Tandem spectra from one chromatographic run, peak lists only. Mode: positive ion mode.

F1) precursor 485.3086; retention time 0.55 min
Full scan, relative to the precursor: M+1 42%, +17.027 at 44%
91.055   78
133.107   999

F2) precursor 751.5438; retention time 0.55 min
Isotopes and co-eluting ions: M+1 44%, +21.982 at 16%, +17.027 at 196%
376.277   999

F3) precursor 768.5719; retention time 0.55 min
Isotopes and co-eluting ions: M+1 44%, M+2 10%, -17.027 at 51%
376.274   999
393.302   318

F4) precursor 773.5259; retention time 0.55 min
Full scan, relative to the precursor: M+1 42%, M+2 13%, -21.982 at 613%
376.277   594
393.302   203
398.259   999

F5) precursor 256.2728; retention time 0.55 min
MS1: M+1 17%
43.055   211
57.072   354
69.073   116
71.088   154
74.062   210
85.104   128
88.078   723
102.096   395
116.112   116
256.275   999

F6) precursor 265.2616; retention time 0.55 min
57.074   157
69.073   262
81.072   157
83.086   262
88.082   210
95.091   157
107.089   210
196.972   546
223.981   999
256.268   682

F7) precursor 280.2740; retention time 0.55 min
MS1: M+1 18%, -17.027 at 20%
55.055   525
67.055   602
69.070   999
81.073   741
83.087   459
95.088   985
97.102   336
109.105   470
149.028   299
150.029   389

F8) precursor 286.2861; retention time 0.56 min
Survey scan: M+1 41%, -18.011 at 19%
57.070   342
69.072   263
71.087   210
81.071   210
85.104   263
86.062   999
95.088   263
100.078   263
268.273   575
286.290   263

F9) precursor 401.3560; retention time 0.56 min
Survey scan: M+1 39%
81.071   159
95.088   108
97.066   100
105.070   62
159.118   87
175.117   107
253.202   62
365.333   184
383.349   431
401.356   999

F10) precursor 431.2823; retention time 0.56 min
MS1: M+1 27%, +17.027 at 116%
57.068   168
222.128   91
289.191   999
306.190   284
307.202   579
365.347   68
373.249   138
383.354   68
391.262   458
401.353   182

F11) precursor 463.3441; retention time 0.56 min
60.045   223
88.078   999
289.194   49
376.274   470

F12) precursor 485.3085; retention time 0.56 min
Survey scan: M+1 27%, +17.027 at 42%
91.055   128
105.073   42
133.107   999

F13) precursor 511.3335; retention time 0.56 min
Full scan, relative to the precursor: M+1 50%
133.105   63
136.064   999
149.106   48
376.277   400

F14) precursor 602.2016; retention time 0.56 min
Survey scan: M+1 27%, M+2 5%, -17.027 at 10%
45.034   109
89.063   452
133.090   509
177.118   103
376.282   44
391.053   999
435.078   378
479.114   286
541.134   55
585.175   955

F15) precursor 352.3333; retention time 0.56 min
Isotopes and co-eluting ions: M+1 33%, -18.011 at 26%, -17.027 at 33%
55.057   500
67.057   999
79.056   500
81.073   666
95.091   500
97.106   500
109.105   500
123.124   500
135.123   500
149.139   500

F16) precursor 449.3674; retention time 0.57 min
74.099   490
91.059   59
119.090   999
165.099   59
290.189   97
376.277   570
377.264   59
391.267   89
392.263   379
432.286   82

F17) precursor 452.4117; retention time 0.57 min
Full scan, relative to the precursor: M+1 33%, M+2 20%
45.035   160
74.101   128
85.102   96
89.063   999
133.092   604
151.100   160
177.118   160
195.120   96
239.164   426
376.269   239

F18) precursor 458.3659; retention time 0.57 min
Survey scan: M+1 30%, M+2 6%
45.034   292
71.088   626
85.102   321
89.062   999
121.069   638
133.090   926
165.097   778
209.124   414
291.243   412
315.192   914

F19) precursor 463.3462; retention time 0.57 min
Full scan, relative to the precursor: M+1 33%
60.045   224
88.078   999
376.280   351

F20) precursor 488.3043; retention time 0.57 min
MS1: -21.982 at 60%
57.069   347
88.075   347
89.061   347
113.111   945
119.089   541
126.022   875
245.127   999
360.215   433
376.280   735
387.216   475

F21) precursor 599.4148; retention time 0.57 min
224.068   163
284.017   82
298.218   82
360.199   82
385.286   82
407.174   82
442.799   82
577.024   82
581.509   82
599.417   999

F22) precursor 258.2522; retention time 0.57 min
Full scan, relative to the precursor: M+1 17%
43.057   303
44.051   379
57.072   739
62.063   303
71.088   611
72.047   545
163.160   228
212.247   228
230.259   999
240.245   398

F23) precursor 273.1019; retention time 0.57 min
57.071   29
58.076   29
72.092   29
86.064   129
87.064   108
100.078   187
101.082   65
230.259   38
255.259   594
273.101   999

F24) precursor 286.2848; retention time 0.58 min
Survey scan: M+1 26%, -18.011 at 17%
57.071   114
71.087   44
86.061   216
100.080   577
118.088   92
255.254   61
268.273   999
273.096   79
286.288   217

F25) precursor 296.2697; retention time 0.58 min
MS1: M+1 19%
67.054   374
79.057   295
81.073   794
83.086   295
93.072   534
95.088   362
107.090   412
109.105   370
121.106   295
268.275   999

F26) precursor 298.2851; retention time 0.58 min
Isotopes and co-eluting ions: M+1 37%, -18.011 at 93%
44.052   300
57.073   300
62.060   999
67.055   432
69.073   478
81.072   524
83.087   375
95.086   776
121.111   300
136.062   375

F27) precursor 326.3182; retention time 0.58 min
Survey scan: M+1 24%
44.049   160
62.061   999
67.055   69
69.074   140
81.074   77
83.089   92
95.086   77
97.105   69
109.104   69
308.306   131

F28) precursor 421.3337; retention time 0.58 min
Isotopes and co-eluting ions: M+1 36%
119.090   999
376.271   768

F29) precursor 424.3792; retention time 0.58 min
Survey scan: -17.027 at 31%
45.034   345
57.071   345
71.086   122
85.102   163
89.063   999
133.090   650
149.029   122
151.099   122
239.155   203
376.271   955

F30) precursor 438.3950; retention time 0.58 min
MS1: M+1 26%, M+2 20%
45.035   204
89.061   913
126.021   339
128.029   272
133.089   999
151.104   204
177.118   272
239.166   272
377.278   396
378.275   923

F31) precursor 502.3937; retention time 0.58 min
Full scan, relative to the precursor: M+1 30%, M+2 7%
45.035   204
71.087   306
85.103   209
89.062   999
121.069   302
133.092   929
165.097   498
177.116   337
291.241   667
359.218   749

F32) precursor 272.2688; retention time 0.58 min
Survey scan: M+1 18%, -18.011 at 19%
57.072   41
70.067   47
86.062   204
100.078   316
118.092   47
254.261   999
272.268   188

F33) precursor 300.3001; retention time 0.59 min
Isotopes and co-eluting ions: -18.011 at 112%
44.050   126
57.071   84
62.062   384
67.057   41
71.087   41
86.064   54
100.077   127
212.241   54
254.256   999
272.270   257

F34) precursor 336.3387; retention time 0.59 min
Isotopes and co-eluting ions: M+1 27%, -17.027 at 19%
55.055   445
57.072   445
67.055   445
69.073   999
71.086   297
81.076   445
95.086   445
97.101   593
109.101   445
137.099   445

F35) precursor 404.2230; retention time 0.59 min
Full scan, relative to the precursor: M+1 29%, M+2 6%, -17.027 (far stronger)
69.035   86
93.070   43
105.074   999
121.069   504
129.058   71
147.068   57

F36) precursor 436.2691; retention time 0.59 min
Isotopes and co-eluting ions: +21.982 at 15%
119.089   307
126.027   40
135.084   146
376.274   999

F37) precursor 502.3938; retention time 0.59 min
71.088   294
85.103   218
89.062   999
133.089   746
165.097   396
177.116   309
247.213   242
291.246   448
359.216   595
485.369   231

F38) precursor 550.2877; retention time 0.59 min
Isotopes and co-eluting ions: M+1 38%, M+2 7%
119.087   113
133.090   50
136.066   999
291.241   60
359.208   55
485.363   56

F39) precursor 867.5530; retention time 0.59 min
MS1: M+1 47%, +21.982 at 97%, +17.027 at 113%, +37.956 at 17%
385.291   999
867.551   176

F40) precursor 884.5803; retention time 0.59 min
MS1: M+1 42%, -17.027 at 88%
385.291   999

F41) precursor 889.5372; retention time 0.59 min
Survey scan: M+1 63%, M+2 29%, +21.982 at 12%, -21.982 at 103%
385.288   601
505.255   342
889.540   999

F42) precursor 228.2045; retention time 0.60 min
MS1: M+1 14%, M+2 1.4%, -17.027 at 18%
55.055   614
57.070   131
67.055   787
69.072   248
79.055   173
81.072   749
83.086   245
95.088   999
109.104   302
120.084   673

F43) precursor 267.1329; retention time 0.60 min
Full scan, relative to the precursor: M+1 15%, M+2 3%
43.019   115
57.034   200
61.028   140
69.034   999
83.053   240
85.030   206
91.054   107
93.072   841
111.048   112
121.067   987

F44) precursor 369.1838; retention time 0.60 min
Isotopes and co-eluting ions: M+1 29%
93.072   60
105.074   999
119.050   48
121.067   48
157.103   60

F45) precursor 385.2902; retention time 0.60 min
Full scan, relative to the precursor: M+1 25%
67.056   962
79.056   921
81.072   583
91.057   999
93.073   868
95.088   400
105.072   479
107.089   294
119.088   413
131.089   369

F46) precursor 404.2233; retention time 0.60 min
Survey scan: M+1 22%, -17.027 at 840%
69.035   91
93.073   43
105.072   999
121.069   524
129.060   74
147.069   45

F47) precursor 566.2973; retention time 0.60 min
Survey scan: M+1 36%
105.072   543
120.084   219
121.069   291
129.060   41
147.069   41
180.108   999

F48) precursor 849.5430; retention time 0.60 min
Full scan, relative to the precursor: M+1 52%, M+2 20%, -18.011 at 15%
180.106   46
293.242   45
311.242   67
385.288   999
831.518   47
849.543   343

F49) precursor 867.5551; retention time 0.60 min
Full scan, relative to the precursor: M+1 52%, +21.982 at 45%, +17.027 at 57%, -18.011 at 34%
385.288   999
867.550   189

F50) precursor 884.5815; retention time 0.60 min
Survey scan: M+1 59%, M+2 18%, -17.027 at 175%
385.291   999

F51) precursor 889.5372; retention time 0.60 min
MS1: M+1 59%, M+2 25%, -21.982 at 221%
385.288   317
407.278   14
505.251   347
889.540   999

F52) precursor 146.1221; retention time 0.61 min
41.040   256
43.054   454
44.051   999
69.070   143
86.098   739

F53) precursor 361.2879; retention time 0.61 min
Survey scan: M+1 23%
67.055   980
69.070   408
79.055   942
81.072   886
91.059   999
93.072   994
95.089   822
105.072   555
119.088   526
131.089   527

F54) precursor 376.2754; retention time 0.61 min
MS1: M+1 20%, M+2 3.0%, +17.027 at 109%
57.070   33
209.138   23
218.133   8
219.118   7
275.188   12
292.218   55
293.196   61
302.197   110
358.265   17
376.274   999

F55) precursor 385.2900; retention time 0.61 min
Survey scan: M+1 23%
67.056   966
79.056   962
81.073   547
91.057   999
93.073   858
95.088   381
105.072   517
117.074   306
119.090   413
131.089   340

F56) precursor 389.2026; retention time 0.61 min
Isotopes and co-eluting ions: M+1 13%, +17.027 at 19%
67.056   884
79.056   576
81.072   741
91.057   999
93.073   613
95.086   590
105.072   843
119.090   439
131.089   300
133.106   303

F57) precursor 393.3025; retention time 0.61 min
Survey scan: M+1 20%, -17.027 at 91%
376.274   999

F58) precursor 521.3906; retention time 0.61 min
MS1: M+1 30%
146.122   91
376.274   999

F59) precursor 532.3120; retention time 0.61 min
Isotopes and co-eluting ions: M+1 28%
86.098   253
89.062   60
105.072   254
121.067   92
133.090   60
146.122   999
376.274   229

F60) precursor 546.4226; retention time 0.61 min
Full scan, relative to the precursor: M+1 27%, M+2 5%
71.088   221
89.062   738
133.090   999
165.096   252
177.116   480
209.126   177
247.215   319
291.243   719
403.247   539
529.393   616

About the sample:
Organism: Homo sapiens
Acquired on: ABI Sciex 6600 TripleTOF
Preparation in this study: Cells extracted with acetonitrile:methanol:water 2:2:1 with labeled internal standards, homogenized, sonicated, dried, reconstituted in 50% acetonitrile; HILIC (BEH Amide) UPLC with TripleTOF 6600 IDA, positive mode.
Study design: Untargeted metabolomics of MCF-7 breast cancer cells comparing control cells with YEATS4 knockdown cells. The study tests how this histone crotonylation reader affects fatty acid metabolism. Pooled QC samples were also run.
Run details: material: breast cancer cells; genotype: wild type; strain: MCF-7; chromatography: Reversed phase; ACQUITY UPLC BEH Amide (100 x 2.1mm,1.7um)
Dataset: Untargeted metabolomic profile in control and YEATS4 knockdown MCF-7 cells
